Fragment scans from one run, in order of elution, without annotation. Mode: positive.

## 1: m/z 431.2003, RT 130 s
(84.0858, 225)
(87.0594, 288)
(88.0457, 144)
(102.0588, 235)
(129.1054, 999)
(130.0889, 189)
(143.0444, 205)
(147.1154, 312)
(184.0707, 210)
(184.1048, 157)
(185.0566, 162)
(202.0807, 300)
(209.0876, 174)
(213.0492, 353)
(215.1386, 312)
(217.0846, 171)
(226.1172, 426)
(230.0757, 317)
(241.0770, 332)
(244.1265, 406)
(245.0788, 393)
(254.0716, 144)
(259.0923, 161)
(261.1561, 453)
(262.1532, 149)
(325.0640, 138)
(374.1194, 140)
(374.2447, 237)

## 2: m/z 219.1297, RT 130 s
(83.0665, 83)
(86.1005, 167)
(87.1035, 103)
(88.9599, 65)
(93.0511, 135)
(95.0639, 138)
(103.0591, 51)
(109.0801, 48)
(110.0747, 999)
(111.0775, 171)
(115.0283, 92)
(116.0744, 56)
(119.0476, 77)
(125.0463, 54)
(131.1003, 50)
(156.0790, 498)
(157.0781, 83)
(162.0811, 51)
(180.0798, 47)
(202.0351, 61)
(207.1251, 64)

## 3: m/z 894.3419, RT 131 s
(175.1199, 39)
(230.1095, 45)
(261.1411, 43)
(293.1188, 46)
(353.1279, 37)
(420.1833, 37)
(431.2143, 40)
(439.0891, 53)
(461.2376, 45)
(473.2145, 60)
(579.2397, 44)
(590.1223, 42)
(636.2545, 44)
(665.1733, 48)
(715.6866, 45)
(894.3445, 999)

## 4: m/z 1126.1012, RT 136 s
(146.0617, 57)
(159.0936, 24)
(188.0711, 806)
(189.0741, 94)
(205.0977, 999)
(206.1015, 144)
(922.0090, 134)
(923.0184, 25)

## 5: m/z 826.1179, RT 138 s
(170.0600, 20)
(188.0715, 477)
(189.0727, 58)
(205.0986, 300)
(206.0996, 24)
(622.0287, 999)
(623.0336, 157)

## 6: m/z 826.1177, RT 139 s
(188.0714, 529)
(189.0731, 103)
(205.0974, 298)
(206.0977, 21)
(305.1427, 21)
(622.0308, 999)
(623.0347, 181)

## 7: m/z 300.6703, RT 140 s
(84.0485, 169)
(84.0878, 291)
(86.1027, 168)
(97.0330, 78)
(102.0578, 160)
(110.0764, 178)
(119.0411, 118)
(127.0890, 70)
(129.1055, 323)
(130.0855, 150)
(136.0639, 999)
(137.0710, 230)
(141.1008, 73)
(143.1221, 321)
(147.1148, 83)
(152.0628, 113)
(153.0421, 75)
(155.0803, 245)
(157.0987, 78)
(171.1136, 94)
(181.0979, 145)
(181.1264, 73)
(187.1086, 572)
(193.0671, 71)
(234.1124, 83)
(235.1263, 97)
(240.1351, 77)
(258.1408, 111)

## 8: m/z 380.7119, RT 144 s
(84.0500, 183)
(84.0856, 93)
(100.0798, 393)
(101.0760, 283)
(102.0593, 180)
(110.0636, 229)
(127.0918, 143)
(129.0693, 135)
(129.1058, 236)
(130.0886, 223)
(145.0992, 999)
(147.0782, 208)
(147.1153, 413)
(155.0834, 457)
(173.0934, 770)
(174.0959, 89)
(196.1454, 130)
(197.1291, 263)
(201.0876, 314)
(214.1550, 245)
(240.0985, 235)
(252.0735, 171)
(258.1076, 303)
(260.1956, 528)
(302.1339, 113)
(329.1428, 485)
(370.2458, 207)
(371.2274, 281)

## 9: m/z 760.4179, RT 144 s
(129.1045, 40)
(155.0834, 42)
(173.0937, 80)
(201.0888, 125)
(204.0854, 39)
(218.1115, 41)
(226.1154, 135)
(240.0963, 43)
(244.1253, 69)
(258.1019, 51)
(260.1961, 67)
(302.1325, 79)
(329.1427, 54)
(345.1685, 81)
(370.2477, 48)
(371.1963, 42)
(371.2215, 53)
(372.1852, 40)
(373.1751, 103)
(374.1746, 40)
(388.2548, 154)
(390.1975, 56)
(501.2296, 155)
(517.2991, 115)
(571.2963, 48)
(588.3314, 134)
(614.3029, 96)
(760.4196, 999)

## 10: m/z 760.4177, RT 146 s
(123.0866, 51)
(138.0576, 64)
(155.0863, 51)
(201.0855, 156)
(203.0494, 59)
(226.1190, 99)
(242.1509, 78)
(244.1280, 70)
(260.2001, 97)
(261.1476, 68)
(264.1703, 52)
(301.1099, 52)
(329.1443, 94)
(331.1556, 58)
(371.2199, 70)
(373.1701, 196)
(388.2574, 173)
(389.2619, 57)
(441.2239, 71)
(449.1722, 52)
(483.2133, 79)
(501.2243, 79)
(567.2294, 59)
(589.3231, 63)
(614.3040, 62)
(621.7450, 60)
(758.4178, 63)
(760.4189, 999)

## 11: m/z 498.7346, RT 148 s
(86.1036, 77)
(119.0551, 68)
(129.1053, 246)
(130.0874, 177)
(136.0774, 999)
(147.1200, 66)
(157.0976, 78)
(159.0782, 81)
(173.0591, 70)
(181.1004, 83)
(185.0920, 71)
(199.1104, 113)
(201.0842, 143)
(201.1157, 80)
(215.1391, 102)
(217.0817, 93)
(219.1131, 85)
(229.1133, 68)
(235.1451, 564)
(236.1459, 100)
(263.1368, 139)
(296.1245, 70)
(300.1590, 66)
(334.1309, 70)
(373.1284, 184)
(373.1909, 69)
(418.1757, 88)
(433.2337, 65)

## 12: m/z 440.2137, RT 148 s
(110.0751, 255)
(129.1073, 148)
(141.1054, 97)
(143.1209, 589)
(144.1261, 93)
(147.0785, 120)
(171.1178, 299)
(185.1674, 126)
(190.0966, 126)
(199.1073, 180)
(217.1184, 999)
(218.1151, 154)
(221.1019, 210)
(227.1009, 238)
(230.1133, 450)
(235.1192, 178)
(239.1148, 110)
(249.0968, 114)
(267.1063, 167)
(336.1647, 147)
(346.1527, 105)
(354.1725, 274)
(355.1627, 255)
(355.6602, 95)
(356.1434, 188)
(378.1382, 149)
(396.1509, 278)
(424.1414, 233)

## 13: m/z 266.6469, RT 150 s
(84.0490, 97)
(84.0865, 470)
(86.1005, 105)
(99.0604, 182)
(110.0754, 448)
(115.0913, 246)
(120.0870, 136)
(129.1071, 342)
(130.0692, 827)
(130.0901, 503)
(132.0840, 964)
(137.0625, 388)
(141.1062, 267)
(142.0696, 137)
(144.0907, 100)
(147.1155, 379)
(158.0899, 150)
(159.0952, 999)
(160.0993, 103)
(169.0938, 95)
(170.0602, 537)
(171.0676, 105)
(179.0733, 97)
(187.0889, 192)
(187.1138, 95)
(199.0885, 95)
(204.1340, 431)
(230.1198, 97)

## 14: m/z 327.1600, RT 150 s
(84.0840, 119)
(86.1029, 119)
(91.0604, 105)
(102.0583, 55)
(110.0750, 50)
(115.0895, 46)
(119.0555, 112)
(120.0842, 315)
(123.0469, 72)
(129.1062, 176)
(130.0887, 162)
(136.0776, 999)
(142.0888, 78)
(147.1158, 161)
(148.0788, 99)
(152.0794, 53)
(167.0817, 90)
(169.0960, 58)
(175.1224, 92)
(183.1143, 52)
(185.0568, 72)
(187.1066, 214)
(201.1269, 81)
(213.1230, 64)
(217.1175, 101)
(240.1366, 55)
(258.1470, 84)
(276.1552, 78)

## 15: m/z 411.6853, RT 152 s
(84.0866, 294)
(102.0598, 500)
(115.0545, 694)
(129.1053, 770)
(130.0882, 416)
(131.0826, 316)
(136.0775, 372)
(147.1151, 999)
(157.0644, 821)
(167.0842, 223)
(175.0732, 779)
(175.1214, 321)
(185.0598, 195)
(185.0922, 314)
(186.1231, 521)
(199.0758, 206)
(203.0659, 710)
(215.1403, 438)
(217.0820, 343)
(233.0965, 409)
(243.0807, 202)
(245.0790, 612)
(246.0912, 673)
(246.1799, 624)
(343.2004, 313)
(357.1210, 451)
(360.2230, 447)
(375.1368, 536)

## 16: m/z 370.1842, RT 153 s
(86.0992, 70)
(91.0609, 61)
(110.0765, 275)
(119.0512, 165)
(120.0831, 81)
(127.0860, 88)
(129.1054, 168)
(130.0893, 273)
(136.0786, 999)
(147.0479, 87)
(147.1153, 329)
(157.0595, 63)
(173.1277, 66)
(175.1178, 92)
(195.0863, 68)
(199.1059, 77)
(200.1078, 69)
(201.1380, 73)
(202.0930, 72)
(205.0997, 78)
(215.1388, 98)
(228.1348, 79)
(230.0770, 234)
(235.1111, 68)
(239.1078, 65)
(270.1427, 67)
(299.0977, 107)
(317.1080, 81)

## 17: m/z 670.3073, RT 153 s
(126.0640, 82)
(145.0696, 78)
(180.0697, 135)
(185.0887, 104)
(195.0785, 145)
(230.0783, 94)
(230.1114, 104)
(244.1267, 157)
(244.1671, 133)
(255.1393, 76)
(281.1132, 154)
(282.1167, 75)
(289.1399, 110)
(297.1131, 147)
(299.1236, 999)
(300.1277, 310)
(313.1332, 170)
(331.1492, 641)
(332.1542, 75)
(369.1448, 79)
(376.1736, 103)
(418.1792, 348)
(436.1985, 94)
(437.1963, 113)
(474.1840, 83)
(577.2217, 78)
(667.2857, 115)
(668.3717, 201)

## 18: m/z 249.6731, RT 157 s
(84.0859, 24)
(86.1016, 324)
(97.0808, 23)
(98.0661, 21)
(110.0744, 41)
(112.0917, 65)
(114.1055, 23)
(115.0897, 52)
(116.0741, 152)
(129.1044, 23)
(130.0981, 130)
(140.0835, 141)
(146.0966, 47)
(156.0799, 24)
(157.1100, 21)
(158.0924, 193)
(159.0996, 22)
(175.1205, 999)
(176.1227, 83)
(177.1209, 23)
(185.1053, 73)
(194.1269, 34)
(195.1137, 46)
(199.1806, 41)
(210.1247, 23)
(212.1406, 29)
(213.1238, 25)
(230.1497, 27)

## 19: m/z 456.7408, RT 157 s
(84.0845, 66)
(102.0592, 81)
(110.0754, 395)
(129.1051, 205)
(130.0893, 203)
(147.1158, 297)
(164.1195, 99)
(166.0622, 528)
(209.1398, 377)
(217.0827, 78)
(220.1087, 427)
(221.1100, 60)
(223.1558, 257)
(224.1608, 60)
(237.1342, 999)
(238.1366, 112)
(240.1333, 84)
(251.1493, 289)
(258.1435, 206)
(276.1544, 146)
(288.1176, 116)
(330.1637, 114)
(347.1918, 245)
(350.2168, 156)
(401.2029, 78)
(407.2073, 276)
(407.7123, 139)
(456.7435, 203)

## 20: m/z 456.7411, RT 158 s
(84.0869, 90)
(102.0582, 75)
(110.0754, 452)
(129.1051, 272)
(130.0884, 238)
(147.1157, 368)
(164.1193, 91)
(166.0626, 573)
(187.1437, 62)
(209.1403, 324)
(217.0810, 94)
(220.1075, 447)
(223.1569, 260)
(237.1350, 999)
(238.1371, 88)
(240.1347, 62)
(251.1482, 294)
(252.1517, 61)
(258.1447, 224)
(276.1541, 214)
(288.1183, 90)
(312.1549, 64)
(330.1635, 120)
(347.1903, 316)
(350.2175, 178)
(407.2080, 281)
(407.7094, 104)
(456.7423, 217)

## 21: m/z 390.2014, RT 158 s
(86.1000, 294)
(102.0596, 372)
(110.0739, 801)
(129.1047, 478)
(130.0883, 432)
(136.0747, 293)
(143.1200, 236)
(147.1140, 430)
(159.0798, 276)
(171.1148, 244)
(173.0940, 439)
(175.1212, 335)
(182.1276, 289)
(187.0717, 269)
(213.0853, 286)
(215.1395, 261)
(229.1535, 302)
(230.1359, 999)
(231.0974, 229)
(234.1497, 319)
(258.1080, 278)
(307.1622, 643)
(308.1653, 292)
(320.1740, 287)
(321.1785, 335)
(348.1677, 528)
(355.1878, 658)
(373.2014, 238)

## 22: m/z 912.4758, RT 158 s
(147.1109, 34)
(204.0881, 50)
(237.1366, 43)
(255.1185, 40)
(275.1669, 33)
(276.1420, 40)
(281.1176, 34)
(324.1516, 37)
(347.1487, 34)
(347.1880, 35)
(350.2152, 41)
(377.1656, 49)
(431.2074, 38)
(450.2173, 33)
(469.2654, 32)
(470.2388, 55)
(563.2687, 69)
(566.2883, 70)
(567.2799, 34)
(632.3739, 31)
(637.3182, 46)
(676.3587, 50)
(677.3513, 36)
(704.4095, 33)
(763.3975, 32)
(766.3522, 66)
(909.4601, 39)
(912.4805, 999)

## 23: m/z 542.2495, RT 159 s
(101.0753, 46)
(110.0759, 28)
(136.0753, 55)
(137.0800, 27)
(147.0793, 38)
(157.0977, 27)
(201.0935, 28)
(213.0840, 39)
(215.1392, 33)
(223.1077, 999)
(224.1104, 125)
(234.1508, 43)
(235.1421, 71)
(245.1104, 38)
(248.1580, 27)
(251.1022, 330)
(252.1081, 71)
(253.1154, 30)
(301.1547, 34)
(302.0964, 41)
(326.1011, 27)
(327.1248, 26)
(345.1644, 31)
(350.1667, 37)
(373.1310, 34)
(390.1609, 28)
(433.2395, 52)
(540.2497, 33)

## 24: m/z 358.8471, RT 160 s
(84.0488, 284)
(86.1034, 600)
(102.0585, 334)
(110.0754, 627)
(129.1043, 999)
(130.0898, 574)
(136.0781, 365)
(147.1149, 661)
(150.0921, 327)
(155.0834, 214)
(159.0978, 209)
(175.1207, 420)
(180.1014, 322)
(181.0945, 376)
(185.1638, 215)
(198.1131, 312)
(200.1293, 321)
(201.1248, 286)
(216.1231, 265)
(220.1101, 736)
(225.1247, 212)
(226.1188, 214)
(227.1036, 211)
(229.1542, 297)
(237.1337, 238)
(258.1428, 542)
(315.1468, 368)
(317.1571, 252)

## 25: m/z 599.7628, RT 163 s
(136.0786, 999)
(137.0802, 99)
(147.1146, 64)
(156.0741, 37)
(175.0730, 114)
(185.0586, 50)
(203.0647, 160)
(223.1069, 47)
(234.1440, 118)
(235.1433, 215)
(251.1079, 43)
(263.1378, 112)
(302.0974, 37)
(303.0958, 37)
(320.1180, 40)
(338.1327, 80)
(348.1178, 618)
(349.1225, 155)
(350.1249, 41)
(362.2031, 58)
(366.1291, 596)
(367.1282, 63)
(433.2389, 85)
(437.1994, 42)
(465.1966, 107)
(466.2033, 72)
(562.2845, 44)
(588.2332, 43)

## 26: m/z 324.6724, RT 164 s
(84.0477, 181)
(84.0860, 290)
(86.1028, 363)
(102.0609, 186)
(107.0564, 149)
(110.0749, 786)
(114.0606, 156)
(116.0732, 151)
(120.0845, 999)
(121.0871, 141)
(129.1057, 400)
(130.0889, 485)
(131.0838, 224)
(136.0780, 568)
(144.0874, 165)
(147.1151, 748)
(156.0827, 202)
(158.1014, 140)
(159.0771, 456)
(166.0882, 837)
(175.1201, 417)
(183.1452, 182)
(187.0696, 141)
(203.0836, 201)
(209.0935, 153)
(213.1329, 144)
(223.1073, 149)
(225.1280, 149)

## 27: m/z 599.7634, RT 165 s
(129.1040, 105)
(136.0786, 999)
(137.0821, 224)
(147.0793, 96)
(166.0558, 93)
(175.0678, 152)
(178.0706, 91)
(187.1060, 122)
(199.1066, 103)
(203.0671, 181)
(203.1023, 109)
(229.1191, 79)
(234.1427, 95)
(235.1437, 240)
(236.1434, 121)
(244.1288, 102)
(263.1427, 140)
(320.1238, 142)
(333.1385, 89)
(348.1174, 602)
(349.1191, 117)
(357.1792, 84)
(362.2002, 81)
(366.1280, 481)
(367.1295, 134)
(465.1924, 115)
(562.2819, 117)
(597.2712, 127)

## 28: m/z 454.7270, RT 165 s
(110.0759, 267)
(120.0844, 999)
(129.1049, 382)
(130.0860, 152)
(147.1141, 311)
(156.0777, 268)
(157.0958, 218)
(173.0946, 194)
(175.1247, 154)
(187.1087, 337)
(197.1296, 176)
(201.0925, 158)
(207.1157, 199)
(209.0873, 187)
(226.1163, 247)
(227.1008, 193)
(233.1641, 352)
(235.1164, 196)
(237.0886, 300)
(240.0942, 178)
(244.1357, 238)
(244.1624, 216)
(245.1170, 223)
(249.1216, 159)
(261.1562, 412)
(286.1414, 202)
(358.2055, 175)
(371.1999, 170)

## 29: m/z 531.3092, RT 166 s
(86.1021, 342)
(110.0738, 212)
(129.1070, 193)
(130.0554, 284)
(143.1184, 170)
(147.0786, 999)
(157.1364, 149)
(173.1290, 514)
(175.1147, 152)
(183.1140, 609)
(183.1491, 272)
(184.1166, 162)
(185.1306, 177)
(186.1113, 167)
(187.1125, 195)
(187.1454, 392)
(201.0866, 281)
(201.1246, 643)
(202.1233, 246)
(212.1029, 195)
(213.0856, 189)
(215.1393, 442)
(218.1129, 845)
(227.1027, 173)
(230.1173, 159)
(243.1343, 267)
(296.1940, 574)
(297.1952, 155)

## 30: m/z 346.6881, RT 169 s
(86.1024, 68)
(110.0755, 112)
(112.0922, 99)
(115.0897, 80)
(118.0915, 68)
(129.1061, 139)
(130.0901, 144)
(136.0794, 485)
(138.0695, 75)
(147.1156, 79)
(155.0828, 132)
(157.1089, 59)
(159.0760, 77)
(169.0970, 61)
(185.1039, 183)
(192.1003, 66)
(201.1249, 79)
(219.1326, 89)
(228.1338, 150)
(244.0998, 89)
(254.1575, 74)
(256.1295, 81)
(258.1467, 69)
(261.1214, 212)
(303.1425, 999)
(304.1457, 177)
(311.1777, 59)
(320.1701, 179)

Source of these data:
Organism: Mus musculus
Instrument: maXis 4G
Treatment: glycocholic acid gavage
Material: caecum
Extract: methanol-water (7:3)
Study: Bile acids gavage experiment
Accession: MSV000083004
